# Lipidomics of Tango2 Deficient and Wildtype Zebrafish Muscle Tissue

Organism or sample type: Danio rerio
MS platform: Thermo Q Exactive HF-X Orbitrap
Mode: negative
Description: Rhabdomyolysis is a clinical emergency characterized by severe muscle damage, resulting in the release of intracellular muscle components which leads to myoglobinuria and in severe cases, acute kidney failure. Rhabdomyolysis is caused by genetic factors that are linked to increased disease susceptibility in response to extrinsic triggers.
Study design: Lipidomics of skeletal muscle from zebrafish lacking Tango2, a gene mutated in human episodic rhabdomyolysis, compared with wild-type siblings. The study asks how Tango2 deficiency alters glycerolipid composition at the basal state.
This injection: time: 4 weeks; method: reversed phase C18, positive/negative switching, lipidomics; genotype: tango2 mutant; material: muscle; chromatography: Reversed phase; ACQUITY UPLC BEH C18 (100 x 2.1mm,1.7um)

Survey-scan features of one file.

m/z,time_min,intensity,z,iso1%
201.8348,14.57,1.5e5,-,-
255.8228,14.60,1.2e6,-,-
321.8141,14.60,7.2e5,-,-
223.8391,14.60,3.6e5,-,-
261.7752,14.60,3.2e5,-,-
332.9971,14.60,3.2e5,-,-
1265.9871,14.60,3.0e5,-,-
301.8631,14.60,2.6e5,-,-
1016.0058,14.60,2.4e5,-,-
736.5883,14.60,2.3e5,-,-
489.0171,14.60,1.6e5,-,-
248.9732,14.62,2.1e5,-,-
297.1529,14.62,1.9e5,-,-
1475.9965,14.64,8.4e5,1,79
1424.9731,14.64,2.6e5,-,-
341.1089,14.64,2.4e5,-,-
790.5440,14.64,2.2e5,-,-
344.9961,14.64,1.8e5,-,-
282.9814,14.64,1.2e5,-,-
1426.9868,14.68,2.6e5,-,-
323.0124,14.68,2.1e5,-,-
256.9845,14.68,1.7e5,-,-
331.0000,14.68,1.6e5,-,-
719.5900,14.68,1.6e5,-,-
1502.0106,14.71,3.5e5,-,-
915.9133,14.71,2.7e5,-,-
209.8337,14.71,2.0e5,-,-
283.9458,14.71,1.6e5,-,-
346.9933,14.73,1.7e5,-,-
336.9915,14.73,1.7e5,-,-
1453.0017,14.75,1.0e6,-,-
971.9763,14.75,6.7e5,1,76
1028.0404,14.75,5.4e5,1,90
796.0856,14.75,2.4e5,-,-
496.1034,14.75,2.4e5,-,-
1526.0085,14.75,2.3e5,-,-
248.9219,14.75,2.1e5,-,-
324.9905,14.75,1.9e5,-,-
218.9048,14.75,1.7e5,-,-
1503.0145,14.77,2.9e5,-,-
725.6432,14.77,2.8e5,-,-
861.6052,14.80,3.0e5,-,-
412.8526,14.80,2.2e5,-,-
408.9920,14.80,1.9e5,-,-
202.9394,14.80,1.8e5,-,-
291.0066,14.80,1.8e5,-,-
863.5079,14.82,8.5e5,1,36
1479.0186,14.82,5.0e5,-,-
1026.0251,14.82,4.7e5,1,88
1425.9826,14.82,3.7e5,-,-
254.9865,14.82,2.6e5,-,-
599.0510,14.82,1.9e5,-,-
397.2272,14.82,1.9e5,-,-
1044.0345,14.84,4.5e5,1,100
390.8707,14.84,2.6e5,-,-
397.0284,14.84,1.9e5,-,-
218.9124,14.86,5.2e5,-,-
501.0159,14.86,3.3e5,-,-
263.7723,14.86,3.2e5,-,-
305.0024,14.86,2.2e5,-,-
445.0095,14.86,1.4e5,-,-
689.7197,14.89,5.1e5,-,-
434.0261,14.89,2.8e5,-,-
358.9940,14.89,2.5e5,-,-
532.7997,14.89,2.5e5,-,-
1058.0542,14.89,2.2e5,1,105
250.9942,14.89,2.1e5,-,-
392.9974,14.89,1.8e5,-,-
342.9995,14.89,1.7e5,-,-
867.0846,14.91,3.3e5,-,-
1666.9615,14.91,2.3e5,-,-
837.0935,14.91,2.3e5,-,-
204.9892,14.91,2.2e5,-,-
389.0043,14.91,2.2e5,-,-
439.0009,14.91,2.0e5,-,-
228.9894,14.91,1.7e5,-,-
413.0047,14.91,1.7e5,-,-
413.0220,14.91,1.6e5,-,-
298.9936,14.91,1.5e5,-,-
1040.0399,14.93,6.4e5,1,72
1427.9971,14.93,4.5e5,-,-
823.0751,14.93,3.4e5,-,-
1075.0772,14.93,3.2e5,-,-
813.0723,14.93,2.7e5,-,-
1478.0125,14.95,6.9e5,-,-
332.1130,14.95,2.5e5,-,-
274.9939,14.95,1.4e5,-,-
367.0347,14.97,3.0e5,-,-
491.0495,14.97,2.0e5,-,-
379.0000,14.97,1.9e5,-,-
540.7898,14.97,1.8e5,-,-
461.7929,14.97,1.7e5,-,-
257.0029,14.97,1.6e5,-,-
1000.0088,15.00,1.2e6,1,97
461.0031,15.00,3.2e5,-,-
1099.0878,15.00,2.7e5,-,-
1457.0271,15.00,2.0e5,-,-
519.0253,15.00,1.8e5,-,-
581.5275,15.00,1.8e5,-,-
1454.0092,15.02,7.7e5,1,61
533.7993,15.02,3.8e5,-,-
206.9726,15.02,2.4e5,-,-
226.9712,15.02,2.1e5,-,-
353.0035,15.02,1.9e5,-,-
201.9406,15.02,1.8e5,-,-
464.9979,15.02,1.3e5,-,-
835.5365,15.04,3.1e5,-,-
609.5578,15.04,2.1e5,-,-
296.9965,15.04,1.6e5,-,-
746.7877,15.06,7.3e5,-,-
1014.0263,15.06,7.0e5,1,80
361.0092,15.06,3.0e5,-,-
288.9910,15.06,2.2e5,-,-
473.0049,15.06,2.1e5,-,-
1466.9772,15.06,2.0e5,-,-
1070.0845,15.09,5.5e5,1,74
1429.0046,15.09,3.6e5,-,-
436.0276,15.09,3.1e5,-,-
813.0726,15.09,3.0e5,-,-
341.0032,15.09,2.8e5,-,-
232.9315,15.09,2.7e5,-,-
862.6098,15.11,1.2e6,-,-
861.6134,15.11,2.6e5,-,-
343.0001,15.11,1.9e5,-,-
401.0039,15.11,1.8e5,-,-
350.9881,15.11,1.8e5,-,-
863.5026,15.13,6.9e5,-,-
1068.0730,15.13,4.5e5,1,83
1456.0244,15.13,3.6e5,-,-
373.0097,15.13,1.9e5,-,-
984.0154,15.18,1.0e6,1,71
1087.0858,15.18,4.6e5,-,-
863.6111,15.18,4.5e5,-,-
1086.0798,15.18,4.0e5,-,-
1480.0242,15.20,4.1e5,1,73
554.8410,15.20,2.6e5,-,-
296.9966,15.20,2.3e5,-,-
395.0108,15.20,2.1e5,-,-
469.0105,15.20,1.4e5,-,-
863.5548,15.22,7.3e5,1,36
397.2265,15.22,2.6e5,-,-
331.0001,15.22,1.9e5,-,-
303.0062,15.22,1.7e5,-,-
537.7942,15.24,3.5e5,-,-
539.0326,15.24,2.5e5,-,-
308.9969,15.24,2.5e5,-,-
867.0849,15.24,2.1e5,-,-
218.9261,15.24,1.7e5,-,-
599.0498,15.24,1.7e5,-,-
1082.0866,15.26,4.3e5,1,98
218.9209,15.26,3.8e5,-,-
453.0344,15.26,1.7e5,-,-
863.5408,15.29,1.1e6,-,-
863.6279,15.29,3.0e5,-,-
471.0248,15.29,2.8e5,-,-
374.2453,15.29,2.4e5,-,-
297.2435,15.29,2.2e5,-,-
263.7723,15.29,2.1e5,-,-
246.9996,15.29,1.8e5,-,-
268.9849,15.29,1.6e5,-,-
326.1876,15.29,1.4e5,-,-
336.9910,15.29,1.4e5,-,-
731.7674,15.31,5.7e5,-,-
401.0213,15.31,2.7e5,-,-
226.9712,15.31,2.1e5,-,-
290.9867,15.31,2.0e5,-,-
300.9909,15.31,1.9e5,-,-
1042.0572,15.33,1.2e6,1,70
1431.0170,15.33,2.0e5,-,-
248.9731,15.33,1.7e5,-,-
329.0028,15.33,1.7e5,-,-
796.0861,15.35,2.5e5,-,-
455.0140,15.35,2.4e5,-,-
319.0000,15.35,2.3e5,-,-
487.0204,15.35,2.1e5,-,-
353.0035,15.35,1.6e5,-,-
339.0067,15.35,1.5e5,-,-
862.6252,15.38,9.3e5,-,-
747.7905,15.38,2.6e5,-,-
861.6242,15.38,2.2e5,-,-
323.8113,15.38,1.9e5,-,-
315.0071,15.38,1.8e5,-,-
350.9884,15.38,1.7e5,-,-
612.0401,15.40,1.7e5,-,-
535.7944,15.42,1.0e6,-,-
1056.0728,15.42,5.0e5,-,-
405.0156,15.42,3.1e5,-,-
732.7699,15.42,3.0e5,-,-
358.9940,15.42,2.1e5,-,-
281.0022,15.42,1.5e5,-,-
1112.1317,15.44,5.5e5,1,44
680.0289,15.44,3.2e5,-,-
352.8538,15.44,3.0e5,-,-
272.9961,15.44,2.1e5,-,-
209.8337,15.44,1.8e5,-,-
242.9868,15.44,1.7e5,-,-
787.8312,15.47,1.2e6,-,-
985.0182,15.47,2.9e5,-,-
549.8465,15.47,2.6e5,-,-
861.6176,15.47,2.0e5,-,-
